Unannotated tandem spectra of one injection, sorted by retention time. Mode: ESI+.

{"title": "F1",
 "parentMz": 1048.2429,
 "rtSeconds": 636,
 "mz": [1046.698, 1045.230, 1046.262, 1045.757, 1044.722, 87.043, 1024.701, 854.597, 1023.706, 175.130, 1044.228, 1045.697, 796.533, 1024.219, 725.494, 960.718, 1046.605, 993.340, 879.017, 368.788, 709.080, 958.406, 313.721, 679.461, 1017.703, 701.480, 986.979, 589.286, 803.559, 1000.597, 99.081, 329.196, 389.246, 573.380, 1003.179, 1023.446],
 "h": [100, 32, 28, 23, 18, 15, 11, 11, 10, 9, 9, 8, 7, 7, 6, 6, 6, 6, 5, 5, 5, 5, 5, 5, 5, 5, 5, 5, 5, 5, 4, 4, 4, 4, 4, 4]}

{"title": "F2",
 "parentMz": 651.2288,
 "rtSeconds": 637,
 "mz": [337.105, 338.106, 648.442, 648.778, 647.426, 649.408, 648.103, 649.446, 101.069, 649.117, 337.044],
 "h": [100, 27, 12, 6, 5, 5, 3, 3, 2, 2, 2]}

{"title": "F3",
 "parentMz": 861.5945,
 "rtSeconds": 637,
 "mz": [861.601, 803.229, 859.276, 859.950, 859.600, 803.546, 858.932, 803.880, 857.665, 117.089, 859.072, 496.323, 802.899, 363.916, 87.042, 158.965, 802.856, 804.542, 858.064, 859.143, 574.392, 583.368, 857.970, 215.822, 574.169, 157.118, 175.132, 854.721, 858.600, 859.738, 99.077, 858.319, 485.364, 409.766],
 "h": [100, 35, 34, 32, 29, 19, 18, 14, 14, 13, 10, 10, 10, 10, 10, 9, 9, 9, 9, 8, 8, 8, 8, 8, 7, 7, 7, 7, 7, 7, 7, 7, 6, 6]}

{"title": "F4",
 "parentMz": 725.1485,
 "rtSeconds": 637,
 "mz": [685.436, 686.438, 725.146, 723.491, 87.044, 706.153, 723.148, 706.493, 721.531, 722.521, 721.468, 685.375, 687.446, 706.820, 705.801, 663.449, 233.171, 723.569, 81.032, 267.174, 677.874, 337.102, 723.025, 445.233, 629.099, 661.446, 683.053],
 "h": [100, 45, 24, 13, 12, 11, 8, 8, 7, 7, 7, 6, 6, 6, 5, 5, 4, 4, 4, 4, 4, 3, 3, 3, 3, 3, 3]}

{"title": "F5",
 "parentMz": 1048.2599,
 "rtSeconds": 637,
 "mz": [1046.703, 1045.753, 1046.253, 1045.249, 1044.740, 175.134, 273.189, 365.151, 1024.215, 117.090, 960.135, 783.211, 1044.535, 1044.240, 795.603, 360.760, 679.494, 302.201, 708.930, 1026.944, 674.823, 1028.948, 706.141, 215.146, 579.933, 795.553, 803.572, 938.985, 198.123, 245.038, 430.282, 1010.661, 1044.618, 1045.890, 319.165, 796.576],
 "h": [100, 52, 50, 46, 21, 21, 15, 14, 12, 11, 11, 11, 10, 10, 9, 9, 9, 9, 9, 9, 9, 9, 8, 8, 8, 8, 8, 8, 7, 7, 7, 7, 7, 7, 7, 7]}

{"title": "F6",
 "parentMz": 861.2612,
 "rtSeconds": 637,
 "mz": [861.262, 859.612, 803.225, 803.552, 858.641, 859.274, 244.168, 858.579, 390.269, 438.279, 554.370, 857.657, 117.090, 803.894, 802.872, 641.437, 802.917, 226.953, 857.575, 858.063, 337.102, 850.225, 742.514, 808.558, 363.923, 858.228, 858.310, 858.706, 505.333, 859.074, 305.878, 495.327, 633.113],
 "h": [100, 46, 28, 19, 14, 14, 13, 11, 10, 10, 10, 10, 10, 10, 10, 9, 9, 9, 8, 8, 7, 7, 7, 7, 6, 6, 6, 6, 6, 6, 6, 6, 6]}

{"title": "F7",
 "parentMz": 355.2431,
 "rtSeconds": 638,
 "mz": [355.240, 321.231, 173.091, 329.237, 132.989, 218.083, 320.942, 80.948, 353.187, 90.969, 175.035, 284.299, 287.086, 338.949, 222.975, 244.954, 333.984, 321.198],
 "h": [100, 47, 44, 39, 34, 31, 30, 27, 26, 25, 22, 22, 22, 22, 21, 20, 20, 18]}

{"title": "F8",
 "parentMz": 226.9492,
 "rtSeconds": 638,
 "mz": [90.976, 158.962, 179.981, 184.984, 127.990, 185.055, 140.994, 181.012, 186.986, 143.959, 159.852, 139.989, 142.992, 174.973, 161.966, 120.969, 117.979, 210.090],
 "h": [100, 25, 10, 9, 6, 6, 6, 5, 5, 4, 4, 4, 4, 4, 4, 3, 3, 3]}

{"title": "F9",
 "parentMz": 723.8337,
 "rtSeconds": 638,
 "mz": [685.435, 686.434, 721.513, 720.491, 723.835, 258.168, 551.325, 685.364, 720.846, 685.332, 706.823, 487.318, 290.216, 561.396, 663.446, 720.788, 215.135, 517.046, 87.032, 452.285, 438.284, 687.444, 111.085, 720.975, 337.099, 101.074],
 "h": [100, 22, 14, 11, 11, 8, 6, 6, 6, 5, 5, 5, 5, 4, 4, 4, 4, 4, 4, 4, 4, 4, 4, 4, 4, 3]}

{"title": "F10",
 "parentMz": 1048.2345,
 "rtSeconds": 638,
 "mz": [1048.224, 1046.704, 1045.243, 1046.263, 1045.736, 1044.732, 337.099, 1044.247, 737.497, 99.078, 380.288, 1044.215, 365.134, 1024.706, 1043.788, 349.904, 430.297, 659.471, 457.279, 177.117, 796.539, 870.507, 915.960, 504.324, 853.604, 911.587, 735.475, 802.838, 905.385, 117.090, 203.137, 706.492, 722.549, 921.656, 385.259, 389.255],
 "h": [100, 35, 9, 8, 8, 7, 7, 6, 5, 4, 4, 4, 4, 4, 3, 3, 3, 3, 3, 3, 3, 3, 3, 3, 3, 3, 3, 3, 3, 2, 2, 2, 2, 2, 2, 2]}

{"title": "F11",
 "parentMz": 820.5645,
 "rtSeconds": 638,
 "mz": [820.559, 816.566, 87.042, 818.582, 802.884, 475.276, 706.497, 806.550, 803.223, 89.059, 817.580, 655.436, 817.541, 452.273, 402.897, 818.035, 818.913, 343.217, 597.409, 146.867, 763.418, 817.029, 340.110, 741.986, 787.038, 757.509, 816.290, 90.976, 560.377, 721.159],
 "h": [100, 76, 68, 54, 32, 31, 31, 30, 30, 28, 27, 26, 26, 25, 22, 22, 22, 21, 21, 20, 20, 20, 19, 19, 19, 18, 18, 18, 18, 18]}

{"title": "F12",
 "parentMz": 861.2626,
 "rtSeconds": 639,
 "mz": [861.262, 859.611, 803.216, 802.883, 803.880, 87.044, 803.568, 175.135, 157.125, 99.078, 857.666, 438.289, 845.590, 858.592, 400.231, 467.313, 817.543, 859.304, 554.365, 845.104, 233.173, 90.972, 804.229, 858.077, 858.651, 859.096, 551.368, 822.825, 859.250, 841.922, 856.568, 268.989, 293.197, 389.251, 505.332, 804.568],
 "h": [100, 26, 26, 21, 17, 14, 14, 11, 10, 9, 9, 8, 8, 8, 7, 7, 6, 6, 6, 6, 6, 5, 5, 5, 5, 5, 5, 5, 5, 5, 5, 4, 4, 4, 4, 4]}

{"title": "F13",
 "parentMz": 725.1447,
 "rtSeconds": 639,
 "mz": [685.433, 725.147, 686.437, 87.042, 723.499, 706.142, 706.465, 723.158, 706.819, 721.513, 722.504, 687.437, 723.573, 723.267, 145.085, 583.887, 365.136, 709.807, 258.153, 707.498, 373.226, 117.092, 626.406, 721.972, 226.952, 337.115],
 "h": [100, 67, 37, 22, 21, 13, 10, 9, 8, 7, 7, 6, 6, 6, 5, 5, 4, 4, 4, 4, 4, 4, 4, 4, 4, 4]}

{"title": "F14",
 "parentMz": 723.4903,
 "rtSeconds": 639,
 "mz": [685.434, 686.437, 721.513, 685.378, 87.043, 719.486, 687.434, 706.160, 203.130, 261.172, 720.961, 473.036, 663.456, 706.805, 720.518, 720.545, 117.090, 706.484, 244.172, 296.188, 474.327, 101.095, 665.495, 720.648, 723.480],
 "h": [100, 31, 26, 12, 11, 11, 10, 9, 9, 7, 7, 7, 6, 6, 6, 6, 6, 6, 6, 6, 6, 6, 6, 5, 5]}

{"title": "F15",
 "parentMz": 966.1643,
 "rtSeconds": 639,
 "mz": [966.171, 964.184, 963.685, 963.174, 942.641, 962.146, 962.685, 803.549, 930.612, 379.708, 960.922, 961.652, 366.153, 423.268, 810.503, 294.998, 805.542, 846.966, 595.077, 284.966, 931.400, 226.878, 638.977, 783.912, 350.189, 388.185, 827.095, 337.101, 963.001, 706.161, 955.819, 563.258, 802.894, 901.591, 87.042, 594.916],
 "h": [100, 31, 28, 25, 20, 18, 14, 14, 12, 11, 10, 10, 10, 10, 10, 10, 10, 10, 9, 9, 9, 9, 9, 9, 8, 8, 8, 8, 8, 8, 8, 7, 7, 7, 7, 7]}

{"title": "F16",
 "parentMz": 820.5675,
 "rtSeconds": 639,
 "mz": [820.555, 817.074, 802.881, 818.576, 817.530, 818.912, 87.044, 337.102, 569.371, 365.137, 685.429, 816.587, 735.491, 803.537, 99.076, 801.045, 587.546, 261.168, 806.895, 800.986, 781.972, 355.250, 676.859, 812.309, 818.347, 211.096, 366.898, 775.026, 788.036, 554.374, 701.739],
 "h": [100, 51, 49, 46, 42, 39, 38, 37, 32, 31, 31, 31, 30, 30, 27, 27, 26, 25, 25, 23, 23, 22, 21, 21, 21, 20, 20, 20, 20, 20, 20]}

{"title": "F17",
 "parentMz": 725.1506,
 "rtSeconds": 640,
 "mz": [725.152, 685.436, 686.435, 87.045, 723.501, 706.160, 706.486, 706.825, 687.446, 722.491, 721.499, 81.030, 200.122, 337.100, 723.152, 117.091, 707.149, 233.171, 229.143, 722.167, 305.867, 663.443, 723.611, 287.188, 203.130, 315.178, 525.360, 99.082],
 "h": [100, 76, 30, 15, 15, 11, 9, 7, 7, 6, 6, 6, 6, 5, 5, 5, 5, 5, 4, 4, 4, 4, 4, 4, 4, 3, 3, 3]}

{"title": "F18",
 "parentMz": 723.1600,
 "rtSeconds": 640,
 "mz": [685.439, 87.045, 686.439, 721.500, 229.144, 723.157, 719.985, 233.172, 99.080, 81.031, 719.491, 337.104, 200.123, 720.492, 227.827, 422.155, 720.522, 258.178, 365.129, 685.331, 719.444, 139.069, 709.801, 307.102, 701.333],
 "h": [100, 48, 36, 24, 14, 14, 13, 13, 12, 11, 10, 10, 10, 10, 9, 9, 8, 8, 8, 8, 8, 7, 7, 7, 7]}

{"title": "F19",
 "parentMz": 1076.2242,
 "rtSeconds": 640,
 "mz": [1076.226, 1073.737, 1073.259, 87.046, 1074.296, 1047.711, 200.122, 258.173, 1053.217, 339.111, 90.973, 803.570, 1073.849, 573.888, 135.005, 1052.749, 1073.581, 218.905, 937.137, 618.399, 848.813, 988.656, 158.962, 362.032, 561.330, 644.959, 115.078, 145.085, 773.385, 1033.981, 564.939, 620.948, 1074.695, 203.126, 338.100, 524.154],
 "h": [100, 46, 23, 17, 12, 11, 10, 10, 8, 8, 8, 8, 8, 8, 7, 7, 7, 7, 7, 7, 7, 6, 6, 6, 6, 6, 6, 6, 6, 6, 6, 6, 6, 5, 5, 5]}

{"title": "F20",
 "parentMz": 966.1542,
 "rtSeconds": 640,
 "mz": [966.154, 963.178, 963.672, 961.665, 962.675, 962.162, 503.324, 944.135, 964.199, 559.524, 879.579, 783.780, 910.290, 963.040, 803.220, 769.547, 921.562, 931.390, 939.234, 945.632, 226.951, 227.104, 708.484, 956.687, 883.155, 938.131, 190.974, 284.165, 457.294, 706.812, 255.151, 429.293, 706.483, 777.555, 930.655, 937.939],
 "h": [100, 42, 32, 31, 25, 18, 15, 15, 15, 14, 14, 12, 12, 12, 12, 11, 11, 10, 10, 10, 9, 9, 9, 9, 9, 9, 8, 8, 8, 8, 8, 8, 8, 8, 8, 8]}

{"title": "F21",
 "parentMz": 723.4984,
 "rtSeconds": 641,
 "mz": [685.436, 723.500, 686.444, 87.043, 721.486, 117.090, 258.165, 313.200, 81.030, 200.118, 719.489, 721.582, 721.150, 720.484, 720.982, 663.460, 175.130, 721.846, 495.269, 257.162, 719.998, 325.202, 233.174, 454.976, 706.156],
 "h": [100, 34, 27, 22, 19, 12, 11, 10, 10, 9, 9, 8, 7, 7, 7, 7, 6, 6, 6, 6, 6, 6, 6, 5, 5]}

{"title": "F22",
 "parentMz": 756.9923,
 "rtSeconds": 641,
 "mz": [756.998, 754.523, 753.012, 755.471, 87.043, 258.177, 99.078, 755.046, 753.688, 445.230, 337.111, 101.072, 271.141, 229.120, 606.212, 507.274, 619.307, 437.071, 494.983, 666.237, 748.563, 345.226, 365.136, 412.325, 511.572, 701.679, 733.533, 139.059, 235.165, 431.240, 754.251, 217.107, 264.191, 727.982, 445.192],
 "h": [100, 34, 22, 19, 18, 17, 14, 14, 13, 12, 12, 11, 11, 10, 10, 10, 10, 10, 10, 10, 10, 9, 9, 9, 9, 9, 9, 8, 8, 8, 8, 8, 8, 8, 8]}

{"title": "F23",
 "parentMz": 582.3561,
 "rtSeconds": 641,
 "mz": [87.042, 145.057, 580.392, 242.287, 337.105, 579.489, 341.202, 579.611, 200.117, 415.969, 580.349, 387.157, 345.221, 559.373, 215.152, 369.340, 97.103, 376.967, 544.361, 580.458, 123.048, 282.275, 347.031, 357.188, 380.982, 519.384, 539.968, 276.932, 450.312, 514.013, 536.956, 579.067, 188.950, 517.318, 579.027, 313.320],
 "h": [100, 91, 89, 85, 80, 80, 76, 76, 72, 72, 70, 67, 59, 59, 57, 57, 50, 50, 50, 48, 46, 46, 46, 46, 46, 46, 46, 41, 41, 41, 41, 41, 39, 39, 39, 37]}

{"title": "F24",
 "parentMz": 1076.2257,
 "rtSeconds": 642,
 "mz": [1076.223, 1073.244, 1073.757, 1074.273, 87.043, 1053.221, 1072.816, 1073.053, 337.107, 806.937, 1072.276, 1054.223, 1048.210, 680.479, 765.481, 880.135, 909.581, 1074.394, 203.122, 956.074, 1052.724, 1073.560, 823.240, 1025.967, 783.518, 1050.674, 661.456, 842.235, 366.095, 476.984, 838.854, 1032.938, 82.035, 365.129, 801.902, 431.094],
 "h": [100, 31, 28, 18, 17, 13, 8, 7, 6, 5, 5, 5, 5, 4, 4, 4, 4, 3, 3, 3, 3, 3, 3, 3, 3, 3, 3, 3, 3, 3, 3, 3, 3, 3, 3, 3]}

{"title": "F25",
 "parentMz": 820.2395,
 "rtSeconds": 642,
 "mz": [820.230, 816.065, 803.223, 816.560, 87.042, 818.581, 818.242, 802.863, 817.557, 817.064, 818.639, 685.429, 803.564, 806.220, 99.080, 783.402, 788.545, 807.206, 341.189, 228.901, 365.232, 801.054, 816.942, 108.088, 531.352, 597.389, 706.167],
 "h": [100, 93, 75, 74, 55, 55, 45, 34, 34, 32, 27, 27, 25, 21, 20, 19, 19, 19, 18, 18, 18, 18, 18, 17, 17, 17, 17]}

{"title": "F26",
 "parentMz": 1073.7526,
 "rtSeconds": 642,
 "mz": [1073.748, 87.044, 1071.290, 1053.714, 838.097, 1055.695, 238.271, 533.322, 1070.990, 255.158, 1071.787, 215.149, 231.104, 821.557, 996.642, 1031.727, 311.001, 801.913, 874.435, 88.045, 176.141, 747.890, 988.615, 880.941, 1031.124, 1071.916, 821.062, 1053.206, 117.090, 634.858, 802.006, 821.488, 1070.712],
 "h": [100, 57, 37, 22, 22, 21, 20, 19, 19, 18, 18, 17, 17, 16, 15, 15, 14, 14, 14, 13, 13, 13, 13, 13, 13, 13, 12, 12, 12, 12, 12, 12, 12]}

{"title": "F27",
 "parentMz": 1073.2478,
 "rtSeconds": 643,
 "mz": [1073.244, 87.043, 1052.695, 1071.276, 117.091, 88.046, 1071.018, 337.107, 443.040, 81.031, 457.278, 763.481, 1069.203, 1023.714, 825.250, 1069.360, 725.149, 863.006, 1069.468, 712.956, 837.238, 1055.665, 87.015, 1053.752, 158.127, 371.271, 687.469, 1031.067, 139.071, 203.130, 326.879, 421.957, 481.952, 838.861, 1024.708, 175.134],
 "h": [100, 57, 36, 33, 26, 24, 21, 20, 18, 18, 17, 17, 16, 16, 15, 15, 15, 15, 15, 14, 14, 14, 14, 13, 13, 13, 13, 13, 12, 12, 12, 12, 12, 12, 12, 12]}

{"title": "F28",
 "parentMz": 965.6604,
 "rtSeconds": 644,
 "mz": [965.657, 963.190, 961.679, 963.687, 879.616, 962.173, 961.162, 760.936, 177.119, 942.662, 90.975, 937.153, 241.107, 365.152, 255.153, 611.812, 851.105, 932.643, 747.742, 943.151, 963.994, 226.944, 962.652, 815.534, 822.241, 215.160, 914.084, 925.013, 562.034, 778.524, 787.053, 959.611, 963.375, 175.124, 446.234, 875.977],
 "h": [100, 19, 17, 14, 10, 9, 9, 8, 8, 8, 7, 7, 7, 7, 6, 6, 6, 6, 6, 6, 6, 6, 5, 5, 5, 5, 5, 5, 5, 5, 5, 5, 5, 5, 5, 5]}

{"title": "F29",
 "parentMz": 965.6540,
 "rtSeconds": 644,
 "mz": [965.659, 961.158, 963.672, 931.608, 963.720, 316.007, 963.176, 961.648, 932.133, 99.079, 203.180, 963.224, 962.301, 330.901, 939.324, 962.678, 619.387, 923.046, 823.241, 893.167, 591.988, 163.002, 166.121, 816.828, 802.892, 259.169, 935.593, 175.083, 251.231, 323.175, 861.193, 894.894, 907.832, 959.546, 198.925, 768.518],
 "h": [100, 38, 29, 26, 25, 20, 20, 19, 19, 17, 16, 15, 15, 14, 14, 14, 13, 13, 13, 12, 12, 12, 12, 12, 11, 11, 11, 10, 10, 10, 10, 10, 10, 10, 9, 9]}

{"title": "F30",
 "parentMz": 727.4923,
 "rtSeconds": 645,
 "mz": [725.490, 725.149, 724.815, 725.831, 685.435, 686.443, 723.843, 724.512, 337.104, 724.178, 706.481, 87.044, 723.488, 725.589, 724.741, 200.120, 186.125, 725.230, 687.440, 724.990, 725.731, 81.030, 215.148, 316.704, 698.469, 706.161, 725.037, 135.101, 217.103, 709.488, 684.456],
 "h": [100, 85, 84, 64, 40, 17, 10, 9, 6, 6, 5, 5, 4, 4, 4, 4, 4, 4, 4, 3, 3, 2, 2, 2, 2, 2, 2, 2, 2, 2, 2]}

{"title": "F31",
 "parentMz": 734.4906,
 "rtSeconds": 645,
 "mz": [734.493, 689.437, 731.452, 365.143, 421.237, 731.016, 690.999, 730.808, 112.022, 282.168, 301.298, 422.236, 643.429, 337.102, 379.236, 731.158, 266.177, 587.399, 667.556, 732.539, 603.629, 698.467, 707.939, 131.035, 282.070, 263.262, 533.317, 709.801],
 "h": [100, 76, 71, 66, 45, 36, 33, 31, 30, 30, 29, 29, 29, 29, 29, 29, 28, 28, 28, 27, 25, 25, 25, 24, 24, 24, 24, 22]}

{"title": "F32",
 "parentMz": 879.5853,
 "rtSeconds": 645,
 "mz": [879.596, 217.108, 822.579, 860.239, 864.595, 861.265, 877.088, 821.900, 876.111, 876.282, 844.064, 309.202, 233.172, 697.174, 229.149, 861.930, 876.643, 365.228, 561.529, 563.026, 877.938, 108.071, 117.089, 570.250, 411.938, 487.999, 720.249, 868.906, 304.912, 725.462, 723.507, 725.505, 822.912, 864.703, 242.941, 824.092],
 "h": [100, 41, 33, 24, 24, 23, 23, 22, 21, 21, 19, 18, 17, 17, 17, 17, 17, 15, 15, 15, 15, 15, 14, 14, 13, 13, 13, 13, 13, 13, 12, 12, 12, 12, 12, 12]}

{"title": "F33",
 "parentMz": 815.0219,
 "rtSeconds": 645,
 "mz": [87.042, 812.070, 812.227, 812.558, 813.067, 203.129, 813.204, 81.032, 229.140, 773.010, 337.101, 487.326, 737.508, 791.526, 785.519, 812.910, 761.291, 402.972, 792.029, 291.212, 797.550, 495.343, 678.814, 763.498, 117.090, 561.354, 258.177, 669.476, 115.079, 697.622, 788.864, 365.128, 401.292, 511.914, 798.068],
 "h": [100, 88, 55, 54, 49, 44, 35, 33, 31, 28, 27, 26, 26, 26, 25, 25, 24, 23, 23, 23, 23, 22, 22, 20, 20, 20, 19, 19, 19, 19, 18, 17, 17, 17, 17]}

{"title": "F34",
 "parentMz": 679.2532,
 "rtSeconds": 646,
 "mz": [365.134, 337.104, 366.138, 677.418, 338.109, 631.402, 367.151, 632.403, 495.269, 226.946, 607.375, 664.461, 675.449, 676.459, 675.951, 551.322, 439.201, 663.465, 552.334, 383.132],
 "h": [100, 47, 20, 17, 9, 5, 4, 4, 3, 3, 3, 3, 3, 3, 3, 2, 2, 2, 2, 2]}

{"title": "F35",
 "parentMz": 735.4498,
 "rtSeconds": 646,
 "mz": [735.458, 733.495, 689.439, 81.031, 365.134, 732.501, 483.319, 339.111, 108.086, 254.178, 337.112, 247.157, 283.163, 473.977, 631.383, 509.332, 559.834, 340.225, 609.730, 99.080, 101.097, 411.273, 474.981, 682.459, 690.980, 732.558, 732.823, 226.953, 243.098, 296.881, 421.237, 555.370, 633.443, 699.966, 204.139, 677.459],
 "h": [100, 21, 11, 11, 9, 8, 8, 7, 6, 6, 6, 6, 6, 6, 6, 6, 6, 5, 5, 5, 5, 5, 5, 5, 5, 5, 5, 5, 5, 5, 5, 5, 5, 5, 5, 5]}

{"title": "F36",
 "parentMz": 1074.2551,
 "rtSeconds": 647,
 "mz": [1074.250, 87.046, 1053.222, 1072.276, 99.079, 447.239, 203.127, 881.597, 588.381, 711.905, 337.112, 647.402, 955.090, 1053.728, 1054.220, 341.189, 417.249, 1026.667, 706.500, 725.783, 1023.695, 203.088, 531.310, 83.032, 145.087, 437.155, 1010.171, 1010.103],
 "h": [100, 94, 72, 52, 45, 45, 44, 40, 33, 33, 32, 32, 32, 32, 32, 29, 29, 29, 27, 27, 27, 25, 25, 24, 24, 24, 24, 23]}

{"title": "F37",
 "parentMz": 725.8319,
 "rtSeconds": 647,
 "mz": [725.829, 685.436, 723.500, 723.837, 686.437, 723.159, 87.044, 724.174, 175.133, 229.143, 81.031, 200.124, 722.513, 117.089, 687.445, 273.185, 337.100, 267.175, 591.371, 233.174, 325.215, 661.447, 186.122, 302.203],
 "h": [100, 45, 22, 21, 18, 18, 15, 11, 8, 7, 6, 6, 5, 5, 4, 4, 4, 3, 3, 3, 3, 3, 3, 3]}

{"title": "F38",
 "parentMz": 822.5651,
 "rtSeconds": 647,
 "mz": [822.563, 820.579, 819.891, 820.908, 803.212, 803.562, 820.229, 203.125, 821.056, 819.641, 175.132, 791.537, 99.080, 447.297, 802.900, 117.089, 200.119, 409.273, 338.107, 806.563, 177.124, 389.263, 735.485, 786.516, 387.218, 787.062, 337.107, 458.297, 777.533, 818.894, 757.500, 806.217, 87.042],
 "h": [100, 34, 28, 27, 25, 25, 19, 14, 13, 11, 11, 10, 10, 10, 9, 9, 9, 9, 9, 8, 8, 8, 8, 8, 7, 7, 7, 7, 7, 7, 7, 7, 7]}

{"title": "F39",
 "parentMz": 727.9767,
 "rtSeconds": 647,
 "mz": [725.829, 725.492, 725.150, 726.165, 724.815, 685.436, 686.438, 727.982, 724.510, 725.001, 706.482, 724.180, 726.249, 687.442, 87.045, 709.815, 117.090, 725.238],
 "h": [100, 90, 84, 61, 57, 38, 18, 9, 6, 5, 5, 4, 4, 4, 3, 3, 2, 2]}

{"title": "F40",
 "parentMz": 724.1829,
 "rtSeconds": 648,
 "mz": [685.437, 724.175, 686.438, 87.043, 721.507, 117.091, 229.142, 267.176, 175.133, 258.160, 81.030, 200.126, 313.196, 722.194, 687.436, 389.251, 90.977, 722.541, 157.102, 233.172, 115.075, 685.374, 718.507],
 "h": [100, 50, 47, 36, 27, 17, 13, 11, 11, 11, 10, 8, 8, 8, 7, 7, 7, 7, 7, 7, 7, 7, 7]}

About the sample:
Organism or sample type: Homo sapiens
Instrument: maXis
Preparation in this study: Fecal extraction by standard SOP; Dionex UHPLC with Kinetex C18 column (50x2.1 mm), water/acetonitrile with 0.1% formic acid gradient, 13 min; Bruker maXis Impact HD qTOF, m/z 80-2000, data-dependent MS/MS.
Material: feces
Title: Danone fermentation study
Keywords: fecal, fermentation, fermented foods
